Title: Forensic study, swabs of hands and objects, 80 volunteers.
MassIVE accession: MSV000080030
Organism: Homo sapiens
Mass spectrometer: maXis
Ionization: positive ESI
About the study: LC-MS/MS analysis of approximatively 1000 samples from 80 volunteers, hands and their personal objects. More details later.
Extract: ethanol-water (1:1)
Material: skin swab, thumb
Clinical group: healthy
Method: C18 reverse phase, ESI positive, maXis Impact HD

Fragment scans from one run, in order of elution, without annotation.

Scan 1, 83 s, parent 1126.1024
144.0775 (109)
146.0551 (142)
152.8495 (181)
188.0681 (684)
190.1185 (142)
203.0379 (187)
205.0961 (999)
206.0958 (357)
207.1116 (100)
210.0716 (103)
243.0564 (98)
257.0848 (98)
319.9404 (106)
321.9112 (159)
383.9552 (98)
489.0258 (206)
635.4873 (100)
637.4583 (117)
654.9778 (109)
677.9474 (134)
679.9210 (173)
775.3168 (137)
922.0030 (315)
923.0085 (179)
923.1049 (156)
944.0290 (123)
948.6031 (131)
1043.6401 (103)

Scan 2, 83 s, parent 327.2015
136.0697 (379)
153.0437 (354)
167.1423 (354)
169.0401 (419)
177.1093 (379)
181.0712 (459)
183.0884 (427)
183.1206 (508)
190.0582 (411)
198.0692 (572)
211.1650 (411)
227.1899 (467)
228.1047 (451)
242.9852 (346)
255.0490 (306)
269.1339 (419)
275.1416 (346)
281.0989 (362)
281.1823 (411)
283.1803 (999)
285.9827 (338)
291.0882 (467)
296.0781 (451)
308.1012 (370)
309.0511 (483)
309.1417 (322)
325.2747 (354)
327.2035 (628)

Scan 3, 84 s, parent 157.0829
95.0620 (217)
102.9525 (214)
106.9920 (146)
110.0725 (156)
112.1133 (214)
133.0466 (166)
134.0436 (180)
141.0961 (190)
147.0297 (184)
157.0812 (999)

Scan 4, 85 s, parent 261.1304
75.0598 (62)
86.0944 (52)
130.0530 (16)
131.9529 (23)
132.0990 (195)
137.1268 (67)
143.1079 (34)
147.9277 (47)
158.1141 (56)
168.0645 (32)
171.0620 (55)
183.0991 (53)
188.0710 (30)
189.8746 (31)
197.1247 (53)
198.1086 (82)
202.9671 (44)
209.0701 (52)
212.0354 (18)
222.0003 (41)
227.0580 (42)
237.9390 (26)
243.0068 (65)
243.1286 (35)
243.1897 (35)
244.1175 (33)
248.0873 (52)
261.1303 (999)

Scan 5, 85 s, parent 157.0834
99.0451 (276)
106.0473 (280)
110.0871 (171)
115.0410 (124)
125.0134 (127)
139.0399 (160)
152.0077 (174)
157.0825 (999)

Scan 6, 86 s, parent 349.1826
132.0968 (190)
168.0671 (131)
169.0401 (131)
185.0734 (166)
188.0735 (158)
195.1147 (175)
205.0928 (143)
210.0629 (202)
229.0032 (134)
237.1087 (91)
239.0903 (108)
247.0583 (79)
248.9381 (91)
267.1612 (96)
277.0309 (91)
278.0708 (117)
279.0562 (155)
279.0828 (93)
285.1193 (149)
289.1682 (93)
290.8914 (111)
291.1695 (114)
302.1046 (146)
305.1305 (187)
307.1075 (149)
324.9914 (126)
331.2027 (152)
349.1800 (999)

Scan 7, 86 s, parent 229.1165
84.0411 (242)
87.1145 (454)
115.0837 (351)
116.0710 (369)
118.0842 (599)
119.9754 (200)
125.8773 (127)
126.0625 (351)
133.0695 (309)
138.0945 (345)
142.9653 (248)
169.0168 (363)
169.0539 (460)
169.0879 (357)
171.1712 (248)
182.0757 (67)
183.1161 (902)
186.0509 (424)
186.9441 (115)
205.9659 (115)
210.0572 (315)
211.0985 (442)
211.9891 (315)
213.0642 (321)
213.0874 (127)
229.1205 (999)

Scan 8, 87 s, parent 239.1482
85.0985 (519)
89.0625 (534)
133.0859 (728)
142.0850 (542)
144.0442 (410)
151.0975 (558)
155.0101 (434)
163.0668 (527)
170.9478 (341)
177.1076 (449)
177.1499 (310)
183.0670 (209)
195.1192 (743)
197.9883 (441)
203.0976 (387)
203.1174 (488)
209.9681 (349)
213.0209 (356)
215.9234 (178)
217.0290 (302)
221.1453 (217)
223.0829 (232)
223.1660 (325)
235.0625 (116)
237.0600 (349)
239.1448 (999)

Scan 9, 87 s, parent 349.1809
114.9729 (143)
165.0579 (178)
169.0635 (228)
172.9497 (193)
181.0580 (130)
205.0912 (76)
207.0259 (184)
217.0830 (162)
218.0816 (124)
232.0852 (162)
234.0396 (190)
239.1151 (114)
273.0158 (133)
278.1374 (165)
279.0963 (114)
283.1627 (86)
289.0807 (54)
291.0206 (155)
291.1427 (152)
297.0197 (108)
297.1088 (143)
314.0865 (92)
326.0247 (114)
330.1691 (82)
331.0475 (171)
347.2200 (149)
349.1850 (999)

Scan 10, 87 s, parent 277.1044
109.0780 (423)
114.0879 (567)
116.0625 (471)
136.0744 (375)
141.0868 (394)
143.0415 (490)
158.0043 (183)
191.0792 (480)
205.1140 (307)
215.0538 (519)
219.0603 (451)
228.0328 (528)
230.1269 (384)
231.0778 (547)
236.9957 (135)
237.0489 (298)
239.9119 (471)
251.0742 (346)
252.9993 (471)
254.9508 (327)
256.0724 (384)
277.1063 (999)

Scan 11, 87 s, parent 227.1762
84.0482 (477)
86.0768 (286)
86.0971 (325)
99.0432 (280)
105.0263 (223)
114.0898 (999)
115.1051 (305)
118.0844 (229)
120.0735 (286)
128.9515 (318)
134.1197 (426)
145.9568 (299)
163.0795 (248)
163.9386 (369)
167.0663 (299)
169.0893 (267)
173.1366 (541)
183.0452 (395)
183.1149 (522)
189.1633 (242)
200.2098 (299)
204.9546 (401)
205.0371 (242)
207.0088 (350)
209.1594 (426)
210.1669 (274)
211.1392 (344)
217.0612 (325)

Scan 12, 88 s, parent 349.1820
93.0724 (189)
162.0934 (181)
177.0785 (239)
188.0699 (174)
197.0467 (189)
200.0635 (127)
205.0883 (262)
209.0789 (108)
219.1302 (251)
230.2837 (69)
232.8823 (81)
254.9571 (220)
279.0631 (177)
289.3308 (112)
291.0714 (120)
294.1488 (154)
303.9666 (289)
307.9584 (23)
346.3979 (54)
349.1835 (999)

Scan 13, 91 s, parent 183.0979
80.9026 (90)
90.8818 (109)
91.0487 (129)
97.9699 (253)
99.0431 (99)
102.0930 (139)
113.9639 (321)
123.0850 (124)
123.9688 (99)
125.0512 (141)
131.9734 (99)
136.0743 (105)
137.0569 (88)
139.0774 (109)
141.9598 (120)
147.0465 (133)
155.1115 (101)
156.1381 (169)
157.1408 (77)
159.8913 (109)
159.9677 (660)
160.9653 (152)
161.0724 (92)
164.0199 (90)
165.0960 (88)
176.0640 (99)
177.9683 (174)
183.1009 (999)

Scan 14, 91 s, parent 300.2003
107.0795 (254)
116.0774 (177)
121.1038 (281)
122.1012 (322)
133.0870 (618)
144.0607 (245)
151.0753 (281)
177.0545 (213)
177.1177 (263)
177.1656 (291)
183.1045 (236)
185.1707 (200)
187.0882 (223)
188.1283 (191)
193.0405 (186)
195.1231 (209)
215.0303 (182)
219.0159 (218)
229.0574 (191)
237.0965 (272)
253.1097 (227)
263.0700 (318)
265.9442 (168)
283.1732 (999)
284.1728 (422)
285.1495 (245)
285.1755 (173)
300.2003 (209)

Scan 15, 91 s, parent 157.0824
79.0537 (255)
97.0629 (188)
114.9515 (180)
123.0762 (226)
124.0551 (242)
132.0396 (67)
135.9723 (63)
136.0117 (63)
139.0745 (217)
141.1032 (138)
157.0847 (999)

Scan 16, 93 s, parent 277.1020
85.1057 (772)
136.0711 (898)
139.1195 (759)
147.0441 (506)
159.0929 (582)
162.0502 (354)
163.0792 (721)
173.0410 (569)
185.0787 (772)
192.8858 (582)
202.0166 (999)
203.0548 (683)
209.0902 (544)
214.0460 (607)
217.0638 (582)
219.0511 (506)
233.0701 (658)
233.1248 (796)
235.0500 (708)
237.0719 (430)
251.0833 (594)
259.1105 (468)
275.1019 (658)
275.1810 (518)

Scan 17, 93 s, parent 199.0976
99.0430 (917)
100.9993 (999)
105.0323 (712)
113.0941 (493)
115.9853 (301)
120.0625 (753)
122.1033 (644)
131.0114 (753)
134.9380 (205)
135.0836 (602)
136.9452 (917)
137.1290 (383)
158.0091 (876)
167.0326 (698)
176.9857 (657)
180.0961 (698)
181.0898 (534)
182.0756 (671)
183.0936 (630)
196.0516 (712)

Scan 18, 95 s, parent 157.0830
95.0194 (147)
97.0649 (139)
113.0181 (150)
114.0942 (123)
115.9811 (94)
116.9637 (139)
116.9787 (174)
125.0001 (126)
134.0598 (187)
138.0525 (134)
139.0751 (179)
147.0635 (99)
157.0825 (999)

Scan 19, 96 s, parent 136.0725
76.0377 (93)
97.9658 (82)
110.0704 (90)
119.0713 (99)
126.0445 (95)
132.9205 (23)
136.0712 (999)

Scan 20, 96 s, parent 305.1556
86.1025 (89)
113.0349 (83)
116.1202 (55)
130.9932 (66)
174.0676 (99)
190.1403 (66)
205.1165 (78)
217.0843 (101)
220.0791 (94)
243.1337 (87)
244.1173 (122)
244.9940 (90)
245.0718 (75)
246.9425 (131)
250.9415 (76)
259.1254 (76)
260.0798 (76)
266.0445 (82)
269.1533 (94)
269.1859 (106)
271.0580 (75)
275.0754 (96)
278.9464 (98)
286.1102 (96)
297.0124 (108)
303.0588 (67)
303.1948 (92)
305.1590 (999)

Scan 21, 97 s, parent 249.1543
88.0260 (457)
95.0852 (274)
118.0431 (457)
136.0728 (999)
137.0755 (320)
177.0994 (320)
178.1061 (418)
180.0133 (307)
188.1282 (411)
205.0112 (405)
217.1165 (509)
249.1513 (313)

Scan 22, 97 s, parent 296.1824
85.1020 (243)
101.0592 (227)
107.0445 (199)
108.0877 (235)
120.0777 (490)
121.0796 (239)
124.0553 (223)
125.0934 (231)
135.0743 (175)
148.0582 (307)
150.9970 (175)
161.0900 (283)
165.0168 (207)
165.0908 (187)
165.9886 (255)
166.0808 (239)
183.0998 (999)
184.1079 (207)
188.0709 (223)
194.0526 (259)
227.0639 (175)
228.0024 (271)
244.1080 (275)
248.0590 (346)
253.1633 (183)
257.2472 (195)
273.0614 (211)
281.0520 (255)

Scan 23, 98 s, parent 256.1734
89.0612 (156)
97.0992 (61)
107.0753 (147)
110.0641 (102)
111.1135 (109)
126.9523 (95)
133.0810 (193)
151.0923 (174)
161.0420 (122)
176.0296 (156)
177.1135 (120)
178.1114 (116)
179.1768 (111)
198.0579 (165)
200.0941 (95)
206.0400 (122)
215.0301 (95)
216.0632 (102)
219.1687 (84)
221.0947 (72)
232.0182 (102)
233.2157 (106)
238.2271 (86)
238.9487 (72)
239.1468 (999)
239.1915 (93)
240.1518 (195)
241.1478 (104)

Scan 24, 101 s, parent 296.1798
103.0776 (377)
132.0853 (429)
136.0696 (488)
137.0825 (370)
140.0473 (555)
145.0167 (303)
153.0855 (303)
157.0934 (377)
166.0860 (348)
167.0866 (474)
168.0645 (496)
183.0975 (703)
184.1041 (999)
185.0706 (385)
191.0817 (355)
215.0652 (437)
231.0201 (444)
237.0444 (355)
237.1026 (392)
237.1669 (444)
238.1199 (340)
251.0707 (599)
257.0210 (370)
258.0865 (400)
277.1185 (422)
278.0905 (377)
283.1657 (355)
286.8876 (311)

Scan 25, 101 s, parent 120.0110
84.9589 (696)
112.9779 (405)
118.0437 (999)

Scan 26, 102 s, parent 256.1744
83.0878 (186)
89.0625 (155)
105.0324 (167)
107.0713 (189)
113.0667 (131)
115.0740 (121)
122.0990 (123)
129.0665 (121)
133.0826 (232)
138.0969 (145)
141.0890 (140)
151.0949 (135)
174.0520 (135)
181.0364 (131)
181.0819 (177)
196.1296 (123)
197.0773 (121)
208.9552 (131)
211.1015 (119)
215.0653 (135)
219.1807 (138)
234.0820 (167)
239.1474 (999)
239.1979 (162)
240.0780 (128)
240.1849 (157)
245.0720 (157)
249.9947 (128)

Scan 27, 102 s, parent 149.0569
87.0403 (796)
89.0229 (941)
105.0344 (622)
118.0065 (811)
122.0177 (579)
132.0054 (594)
149.0582 (999)

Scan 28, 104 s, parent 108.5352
87.0088 (999)
96.0082 (438)
98.0112 (143)
98.9462 (200)

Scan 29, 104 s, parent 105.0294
77.0378 (431)
88.0261 (200)
90.8099 (192)
97.0296 (999)

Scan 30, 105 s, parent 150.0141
104.0081 (350)
121.0338 (237)
126.0402 (381)
130.0598 (216)
132.0008 (453)
132.0374 (108)
133.9792 (211)
146.0263 (386)
150.0161 (999)

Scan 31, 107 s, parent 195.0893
120.0886 (258)
125.1357 (251)
135.0443 (291)
136.0727 (999)
137.0522 (417)
137.0755 (238)
138.0664 (139)
139.0685 (476)
148.0510 (304)
149.9607 (66)
150.0143 (298)
150.0532 (503)
152.0419 (364)
162.0502 (443)
171.9523 (232)
173.0567 (410)
176.0666 (271)
190.9828 (304)

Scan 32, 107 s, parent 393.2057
91.0581 (269)
106.0493 (289)
149.0203 (242)
151.9414 (246)
181.0711 (222)
183.0908 (160)
183.1072 (183)
184.0956 (258)
194.0914 (273)
227.1898 (176)
229.1205 (156)
234.0879 (254)
235.0470 (199)
235.1384 (191)
258.0929 (219)
264.0090 (191)
281.1588 (230)
311.1653 (164)
331.1338 (203)
340.0887 (261)
346.1089 (258)
347.1934 (144)
352.9883 (250)
373.3447 (180)
377.3423 (195)
391.1163 (156)
391.2421 (160)
393.2035 (999)

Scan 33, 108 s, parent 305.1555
114.0559 (75)
122.0857 (76)
134.1034 (77)
143.9986 (77)
151.0264 (110)
159.1135 (73)
162.9193 (75)
172.0748 (90)
172.1322 (70)
176.0059 (90)
189.2149 (70)
195.0619 (72)
205.0141 (86)
217.0773 (93)
233.0708 (87)
245.0710 (270)
246.0673 (92)
249.1027 (87)
251.0549 (69)
263.0925 (79)
265.0663 (76)
266.9662 (69)
276.8885 (72)
282.8680 (108)
295.1848 (79)
299.0544 (99)
303.1949 (108)
305.1561 (999)

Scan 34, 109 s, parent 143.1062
83.0896 (166)
84.9637 (154)
85.0636 (177)
97.1040 (160)
100.9055 (163)
107.0850 (291)
115.1114 (166)
117.9612 (160)
120.0255 (243)
125.0949 (368)
126.0558 (108)
143.1030 (999)

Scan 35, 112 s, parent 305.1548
102.0528 (84)
116.0666 (68)
117.0818 (69)
132.9960 (84)
146.0798 (89)
175.0550 (59)
183.2334 (63)
191.0541 (63)
198.1445 (60)
200.1700 (73)
205.1364 (87)
222.0534 (80)
222.9340 (69)
227.0608 (74)
238.1933 (94)
239.1700 (64)
245.0717 (63)
245.1339 (116)
245.8846 (58)
251.1668 (62)
270.1259 (62)
276.0554 (62)
283.0751 (65)
286.2883 (68)
287.1130 (64)
303.2006 (64)
303.2525 (79)
305.1582 (999)

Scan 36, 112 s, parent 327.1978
89.0619 (666)
112.0900 (509)
133.0867 (950)
145.1626 (470)
162.0476 (353)
167.0788 (636)
169.0916 (568)
177.1161 (500)
183.1001 (646)
184.1117 (489)
189.0453 (578)
195.0896 (421)
203.0830 (558)
221.1360 (480)
230.1355 (401)
247.0799 (382)
251.0516 (401)
264.1219 (441)
265.1470 (441)
267.0473 (392)
282.1728 (500)
283.1724 (999)
286.2748 (460)
287.1062 (519)
288.0468 (401)
297.1048 (392)
310.1210 (480)
325.2824 (441)

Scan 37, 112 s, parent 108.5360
97.5137 (595)
98.0130 (492)
98.5116 (999)
108.5366 (404)

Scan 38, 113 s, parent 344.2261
133.0882 (280)
140.0683 (192)
147.0320 (266)
163.0760 (417)
164.0860 (192)
173.1272 (220)
177.1099 (174)
184.1063 (206)
185.0461 (192)
197.0763 (302)
201.1866 (298)
219.0451 (316)
225.0613 (225)
239.1361 (192)
247.0705 (206)
251.2343 (192)
263.0697 (174)
264.9981 (174)
283.1688 (225)
293.9267 (270)
305.2358 (215)
309.1949 (247)
315.1860 (225)
324.1101 (179)
325.0771 (179)
327.1977 (999)
328.2169 (188)
329.1867 (206)

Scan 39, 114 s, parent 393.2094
149.0212 (441)
156.0760 (160)
175.0104 (100)
181.0711 (140)
183.0721 (135)
212.0816 (123)
213.7931 (129)
232.0970 (97)
233.0337 (163)
239.1209 (120)
250.8471 (135)
251.1053 (195)
253.0495 (123)
256.0435 (109)
258.1280 (172)
277.0010 (112)
310.9969 (149)
319.9828 (137)
325.2028 (163)
332.1945 (94)
333.1517 (100)
343.6650 (135)
352.1895 (129)
370.2437 (97)
370.9977 (100)
377.2689 (163)
391.2067 (117)
393.2084 (999)

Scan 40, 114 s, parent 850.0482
257.2600 (258)
378.9388 (285)
409.9489 (344)
419.3154 (279)
425.4190 (263)
433.8783 (231)
436.9312 (301)
446.0198 (258)
451.0846 (311)
471.9536 (306)
502.9977 (269)
519.0355 (236)
541.9777 (279)
543.9695 (344)
601.7258 (274)
631.3394 (398)
647.5404 (333)
650.6298 (295)
655.9800 (462)
671.1371 (311)
675.9764 (263)
688.1716 (360)
688.9540 (258)
696.0108 (290)
703.4409 (285)
717.6418 (242)
808.0014 (999)
809.0094 (258)

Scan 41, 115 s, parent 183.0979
97.9668 (436)
101.0592 (220)
113.9643 (198)
124.0550 (317)
125.9932 (211)
126.0423 (299)
136.9312 (198)
141.9570 (893)
143.0721 (290)
143.9962 (176)
151.0385 (348)
159.9668 (827)
161.0420 (304)
161.0622 (233)
165.0896 (246)
165.1087 (189)
165.1649 (145)
167.0685 (224)
172.9965 (220)
177.9776 (409)
183.1012 (999)

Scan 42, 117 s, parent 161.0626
84.9572 (353)
97.9697 (508)
112.0227 (612)
113.9773 (250)
114.1259 (465)
125.0578 (413)
125.9798 (413)
138.0290 (224)
139.0468 (586)
141.9592 (448)
143.9914 (344)
148.0536 (586)
150.0556 (396)
151.0581 (379)
153.0313 (612)
161.0619 (999)

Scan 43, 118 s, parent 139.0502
95.0522 (457)
113.0348 (207)
116.9614 (400)
121.0293 (328)
122.0395 (514)
126.0376 (999)
135.0442 (400)
139.0479 (956)

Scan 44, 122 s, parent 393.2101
121.0273 (52)
147.0756 (52)
149.0178 (118)
166.0912 (60)
186.0944 (43)
195.0843 (67)
197.0802 (52)
197.1276 (58)
199.0806 (51)
199.9876 (60)
214.1597 (52)
239.0197 (46)
239.2633 (48)
257.1264 (53)
265.1021 (54)
272.0629 (52)
284.0497 (79)
291.0951 (51)
316.1119 (47)
329.1800 (51)
333.1848 (48)
334.1034 (44)
352.1824 (46)
360.1469 (47)
375.1217 (79)
376.2160 (47)
391.0852 (44)
393.2099 (999)

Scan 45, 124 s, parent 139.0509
94.0587 (362)
98.9876 (212)
100.9933 (321)
104.0324 (230)
111.0800 (172)
113.0370 (348)
114.9663 (181)
117.0324 (353)
121.0387 (705)
126.0417 (565)
139.0494 (999)

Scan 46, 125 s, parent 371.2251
87.0458 (173)
89.0602 (698)
91.0789 (187)
107.0115 (204)
117.0581 (204)
132.0989 (214)
133.0843 (833)
134.0826 (166)
135.1205 (173)
151.0947 (221)
156.0734 (228)
177.1097 (975)
185.0786 (200)
195.0896 (173)
211.0550 (169)
221.1390 (394)
236.0995 (183)
239.1440 (425)
273.1401 (197)
293.1740 (180)
310.0335 (162)
311.1265 (169)
320.9044 (162)
327.1974 (360)
328.1596 (183)
352.1557 (166)
369.2306 (194)
371.2204 (999)

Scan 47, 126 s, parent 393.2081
85.1039 (49)
147.0441 (53)
149.0298 (52)
165.0551 (67)
181.0444 (59)
199.0327 (49)
199.7878 (43)
209.0988 (44)
210.9859 (49)
214.1159 (53)
219.1453 (44)
221.1244 (50)
229.0423 (46)
233.0702 (74)
233.1460 (48)
241.0769 (63)
251.0798 (47)
260.0960 (52)
277.0954 (83)
278.0906 (46)
279.8703 (47)
291.0812 (45)
298.0583 (60)
301.0620 (45)
345.9537 (43)
386.3660 (44)
391.1478 (52)
393.2098 (999)

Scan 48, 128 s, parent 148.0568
101.0257 (999)
116.9659 (465)
119.0020 (465)
121.0251 (422)
126.0425 (474)
129.0508 (827)
130.9592 (336)
132.9596 (215)
134.9751 (379)
139.0540 (568)
148.0584 (172)

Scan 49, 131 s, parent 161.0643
84.9572 (68)
87.0514 (86)
100.9913 (72)
104.0344 (86)
105.0710 (86)
113.0340 (100)
114.0852 (76)
115.0814 (83)
117.0281 (100)
123.0430 (68)
126.0433 (132)
135.0504 (79)
139.0521 (65)
139.9837 (82)
143.0709 (148)
144.0726 (60)
145.0117 (89)
147.0151 (87)
148.0556 (108)
148.1018 (64)
161.0630 (999)

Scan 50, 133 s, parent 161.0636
79.0573 (55)
97.0656 (57)
97.9914 (45)
100.1361 (43)
104.0283 (55)
113.0370 (57)
113.9647 (38)
117.0389 (61)
119.0410 (32)
121.0228 (32)
124.9868 (25)
125.0579 (52)
126.0444 (58)
130.0405 (54)
132.9641 (45)
133.0810 (49)
137.0592 (55)
138.0454 (47)
139.0509 (84)
143.0717 (46)
145.0186 (50)
145.1029 (50)
147.0484 (61)
148.0560 (149)
161.0635 (999)

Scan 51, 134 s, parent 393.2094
120.0822 (15)
133.0972 (13)
149.0202 (14)
150.0242 (12)
166.0785 (12)
183.0795 (15)
187.0802 (12)
195.0816 (16)
196.1882 (14)
204.0960 (12)
211.0959 (12)
223.0908 (17)
268.0753 (15)
269.0624 (12)
276.0791 (13)
282.0465 (12)
334.6633 (15)
347.1939 (13)
348.2058 (13)
351.1834 (13)
368.0672 (13)
370.1984 (12)
375.7998 (19)
376.2701 (19)
382.0064 (12)
391.1981 (12)
391.2426 (12)
393.2091 (999)
